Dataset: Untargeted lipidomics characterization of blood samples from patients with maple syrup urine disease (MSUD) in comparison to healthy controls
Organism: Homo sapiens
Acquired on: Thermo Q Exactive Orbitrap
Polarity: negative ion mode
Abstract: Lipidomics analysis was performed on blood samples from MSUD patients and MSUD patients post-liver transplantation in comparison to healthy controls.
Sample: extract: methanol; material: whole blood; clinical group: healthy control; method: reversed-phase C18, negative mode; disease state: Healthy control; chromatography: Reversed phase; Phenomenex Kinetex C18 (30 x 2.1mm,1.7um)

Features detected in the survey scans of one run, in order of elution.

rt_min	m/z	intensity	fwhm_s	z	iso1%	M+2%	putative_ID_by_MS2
3.25	826.597	2.6e6	4	-	-	-
3.25	752.524	6.6e5	4	1	59	20
3.25	720.615	4.4e5	12	-	-	-
3.26	818.592	8.4e7	4	1	50	14
3.26	722.513	3.4e7	4	1	47	13
3.26	815.629	2.2e6	4	1	55	-
3.26	690.508	2.0e6	4	1	48	-	PE 32:0, C37H74NO8P [M-H]-
3.26	892.607	2.0e6	5	1	68	-
3.26	852.612	1.8e6	4	-	-	-
3.26	1482.089	1.2e6	3	-	-	-
3.26	772.528	1.2e6	4	1	58	-
3.26	900.594	6.0e5	4	-	-	-
3.26	828.611	5.6e5	9	1	45	-
3.26	1393.857	5.5e5	4	1	79	-
3.26	1367.840	4.8e5	4	1	74	-
3.26	728.525	4.7e5	4	1	48	-
3.28	868.607	1.8e7	4	1	50	-
3.28	748.529	1.3e7	4	1	48	-
3.28	698.513	3.2e6	3	1	38	-	C39H74NO7P [M-H]-
3.28	790.539	1.6e6	4	1	50	-
3.28	806.591	9.7e5	4	1	44	17
3.28	1476.100	8.7e5	3	1	105	45
3.28	841.645	7.0e5	4	-	-	-
3.29	716.524	5.3e7	4	1	42	11
3.29	844.607	5.0e7	4	1	51	-	PC 36:2, C44H84NO8P [M+CH3COO]-
3.29	867.660	9.1e5	3	1	36	-
3.29	803.630	6.9e5	4	-	-	-
3.29	770.571	4.0e5	3	-	-	-
3.31	766.539	3.5e7	3	1	47	13
3.31	742.540	2.4e7	3	1	45	-
3.31	832.607	2.7e6	4	1	50	14
3.31	736.529	2.7e6	4	1	47	13
3.31	894.622	1.2e6	6	1	57	-
3.31	776.582	8.9e5	2	1	50	-
3.33	596.526	1.4e7	2	1	39	-
3.33	870.621	7.5e6	4	1	54	-
3.33	804.612	4.6e6	3	1	45	-
3.33	599.501	3.2e6	2	1	40	-
3.33	533.406	2.6e6	15	1	36	8
3.33	778.597	2.2e6	2	1	43	-	C40H82NO7P [M+CH3COO]-
